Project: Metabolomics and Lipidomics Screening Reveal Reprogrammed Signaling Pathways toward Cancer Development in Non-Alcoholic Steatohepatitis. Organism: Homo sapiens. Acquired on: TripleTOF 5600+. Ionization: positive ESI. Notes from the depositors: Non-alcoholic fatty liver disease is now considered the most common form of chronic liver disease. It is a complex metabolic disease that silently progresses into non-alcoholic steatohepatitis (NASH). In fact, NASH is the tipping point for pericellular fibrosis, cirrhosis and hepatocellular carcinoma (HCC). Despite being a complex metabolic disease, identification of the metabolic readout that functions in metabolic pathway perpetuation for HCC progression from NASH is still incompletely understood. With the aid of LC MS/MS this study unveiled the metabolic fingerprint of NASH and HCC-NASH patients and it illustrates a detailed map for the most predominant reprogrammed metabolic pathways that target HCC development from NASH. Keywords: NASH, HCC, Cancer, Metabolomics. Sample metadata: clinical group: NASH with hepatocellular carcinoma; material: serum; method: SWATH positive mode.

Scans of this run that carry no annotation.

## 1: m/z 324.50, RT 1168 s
m=317.1176 h=100
m=301.1414 h=64
m=227.2013 h=42
m=304.3020 h=34
m=147.0823 h=25
m=279.2313 h=23
m=318.1270 h=15
m=295.2316 h=15
m=175.1122 h=15
m=305.3027 h=14

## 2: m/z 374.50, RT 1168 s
m=368.3158 h=100
m=149.0230 h=93
m=331.2627 h=80
m=227.1990 h=76
m=349.2746 h=72
m=185.0824 h=46
m=279.2306 h=42
m=369.3243 h=34
m=273.0670 h=28
m=350.2839 h=25

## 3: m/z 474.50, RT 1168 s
m=341.3081 h=100
m=464.3153 h=65
m=383.2056 h=51
m=253.0714 h=44
m=457.2350 h=44
m=445.1218 h=44
m=309.1350 h=38
m=465.3503 h=34
m=459.2759 h=29
m=341.0208 h=27

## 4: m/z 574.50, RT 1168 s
m=562.3278 h=100
m=563.3326 h=65
m=503.2557 h=46
m=564.3304 h=36
m=104.1078 h=17
m=504.2604 h=15
m=565.3297 h=10
m=524.3732 h=8
m=505.2559 h=7
m=559.4747 h=4

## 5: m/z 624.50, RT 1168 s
m=562.3289 h=100
m=610.1825 h=52
m=355.0704 h=46
m=611.1838 h=45
m=546.3513 h=32
m=612.1782 h=30
m=563.3293 h=25
m=184.0735 h=22
m=503.2549 h=18
m=547.3655 h=17

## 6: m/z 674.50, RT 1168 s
m=562.3289 h=100
m=184.0748 h=52
m=563.3344 h=36
m=546.3557 h=29
m=429.0871 h=28
m=665.4363 h=23
m=663.4449 h=22
m=657.4115 h=22
m=600.4767 h=20
m=341.0204 h=17

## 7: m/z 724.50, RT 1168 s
m=722.5041 h=100
m=562.3249 h=66
m=184.0724 h=33
m=563.3260 h=28
m=701.5520 h=19
m=717.5547 h=19
m=701.3796 h=14
m=718.5495 h=14
m=705.4789 h=14
m=702.5516 h=11

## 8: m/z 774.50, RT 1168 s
m=766.5322 h=100
m=562.3301 h=47
m=767.5391 h=47
m=768.5291 h=14
m=758.2249 h=11
m=563.3314 h=10
m=750.5126 h=9
m=752.5095 h=8
m=749.5075 h=8
m=768.1523 h=8

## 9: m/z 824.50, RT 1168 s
m=810.5621 h=100
m=811.5510 h=66
m=562.3257 h=62
m=546.3526 h=22
m=812.5604 h=19
m=563.3311 h=16
m=807.7045 h=14
m=564.3269 h=12
m=802.5707 h=11
m=793.5338 h=10

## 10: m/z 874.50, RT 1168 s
m=562.3309 h=100
m=854.5840 h=47
m=563.3334 h=36
m=855.5909 h=27
m=546.3588 h=25
m=564.3270 h=13
m=547.3534 h=11
m=503.2599 h=11
m=860.0803 h=8
m=869.5685 h=8

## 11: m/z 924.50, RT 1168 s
m=562.3270 h=100
m=546.3537 h=54
m=563.3247 h=35
m=547.3565 h=23
m=918.0137 h=13
m=564.3309 h=12
m=919.5413 h=10
m=922.0016 h=9
m=503.2487 h=8
m=921.6347 h=8

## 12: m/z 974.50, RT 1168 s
m=562.3262 h=100
m=546.3494 h=53
m=563.3304 h=35
m=547.3540 h=24
m=564.3312 h=15
m=524.3688 h=10
m=955.5033 h=8
m=964.5908 h=7
m=972.6325 h=6
m=963.5624 h=6

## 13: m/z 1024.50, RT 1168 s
m=562.3278 h=100
m=546.3533 h=55
m=524.3705 h=32
m=563.3296 h=32
m=547.3542 h=17
m=564.3251 h=15
m=525.3696 h=10
m=1005.6995 h=6
m=1006.7019 h=5
m=1002.6343 h=4

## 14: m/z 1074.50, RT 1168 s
m=562.3294 h=100
m=1069.7228 h=51
m=546.3552 h=35
m=563.3324 h=32
m=1070.7153 h=31
m=564.3374 h=13
m=1071.7151 h=11
m=547.3653 h=9
m=524.3732 h=7
m=1050.7438 h=7

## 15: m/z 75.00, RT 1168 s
m=59.0491 h=100
m=53.0030 h=15
m=69.0447 h=12
m=61.0324 h=11
m=72.0791 h=7
m=72.0438 h=6
m=60.0478 h=6
m=70.0669 h=5
m=51.0217 h=5
m=53.0417 h=4

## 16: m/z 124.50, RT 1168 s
m=121.0289 h=100
m=65.0391 h=97
m=118.0868 h=82
m=58.0658 h=59
m=59.0494 h=49
m=73.0654 h=32
m=122.0965 h=21
m=93.0341 h=21
m=72.0821 h=19
m=77.0390 h=18

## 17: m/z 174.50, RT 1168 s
m=149.0220 h=100
m=158.1522 h=45
m=150.0261 h=23
m=121.0277 h=20
m=135.0423 h=19
m=65.0374 h=15
m=73.0635 h=13
m=163.0366 h=12
m=159.0842 h=12
m=91.0527 h=11

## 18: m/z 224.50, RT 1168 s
m=149.0219 h=100
m=205.1564 h=28
m=220.1800 h=12
m=150.0265 h=11
m=121.0278 h=10
m=217.1066 h=9
m=159.0645 h=9
m=207.1664 h=8
m=119.0845 h=7
m=215.1519 h=6

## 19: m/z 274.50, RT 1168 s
m=149.0229 h=100
m=150.0263 h=10
m=205.0859 h=5
m=121.0289 h=3
m=60.0800 h=2
m=57.0696 h=2
m=256.2980 h=1

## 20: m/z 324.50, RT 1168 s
m=317.1150 h=100
m=301.1405 h=82
m=304.2986 h=53
m=227.2010 h=35
m=147.0810 h=25
m=295.2224 h=25
m=279.2302 h=23
m=297.2439 h=22
m=318.1132 h=22
m=302.1471 h=20

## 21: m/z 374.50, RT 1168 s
m=368.3155 h=100
m=227.2010 h=81
m=331.2646 h=76
m=149.0240 h=74
m=349.2766 h=63
m=163.0738 h=40
m=350.2871 h=31
m=369.3235 h=29
m=279.2339 h=28
m=106.0867 h=28

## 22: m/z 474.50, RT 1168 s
m=341.3061 h=100
m=457.2364 h=59
m=465.3390 h=50
m=464.3093 h=43
m=309.1302 h=34
m=445.1198 h=34
m=383.2062 h=33
m=463.3426 h=29
m=253.0705 h=27
m=342.3075 h=25

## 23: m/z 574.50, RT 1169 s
m=562.3272 h=100
m=564.3301 h=67
m=563.3320 h=62
m=503.2572 h=46
m=504.2601 h=22
m=104.1077 h=17
m=524.3748 h=14
m=565.3326 h=10
m=505.2597 h=9
m=525.3766 h=5

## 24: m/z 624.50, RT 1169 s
m=562.3275 h=100
m=610.1862 h=47
m=546.3509 h=38
m=355.0694 h=30
m=563.3288 h=29
m=611.1788 h=26
m=620.2911 h=24
m=184.0742 h=23
m=612.1891 h=21
m=564.3242 h=15

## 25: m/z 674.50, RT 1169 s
m=562.3262 h=100
m=184.0720 h=45
m=655.3782 h=38
m=563.3294 h=33
m=546.3491 h=27
m=651.4089 h=17
m=429.0905 h=17
m=503.2464 h=16
m=653.4254 h=16
m=666.4420 h=15

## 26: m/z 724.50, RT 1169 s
m=722.5092 h=100
m=562.3280 h=69
m=184.0738 h=26
m=563.3336 h=23
m=717.5650 h=15
m=702.5389 h=12
m=701.5714 h=11
m=701.4095 h=11
m=705.4772 h=10
m=564.3260 h=10

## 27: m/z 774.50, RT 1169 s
m=766.5320 h=100
m=767.5258 h=55
m=562.3276 h=49
m=563.3320 h=21
m=758.2260 h=12
m=768.5463 h=11
m=546.3572 h=9
m=759.2274 h=8
m=564.3261 h=7
m=503.2569 h=7

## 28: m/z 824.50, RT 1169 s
m=810.5598 h=100
m=562.3294 h=100
m=811.5665 h=58
m=563.3295 h=40
m=546.3570 h=26
m=812.5703 h=18
m=807.7001 h=15
m=564.3303 h=15
m=284.3339 h=12
m=547.3719 h=12

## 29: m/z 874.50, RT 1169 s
m=562.3250 h=100
m=854.5828 h=56
m=563.3252 h=37
m=546.3433 h=30
m=564.3218 h=15
m=855.5786 h=13
m=547.3472 h=9
m=864.5762 h=8
m=503.2455 h=8
m=856.6035 h=7

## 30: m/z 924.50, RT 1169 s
m=562.3262 h=100
m=546.3526 h=68
m=563.3280 h=28
m=547.3540 h=24
m=919.5403 h=11
m=564.3278 h=11
m=920.6421 h=8
m=922.0242 h=7
m=503.2531 h=7
m=524.3655 h=6
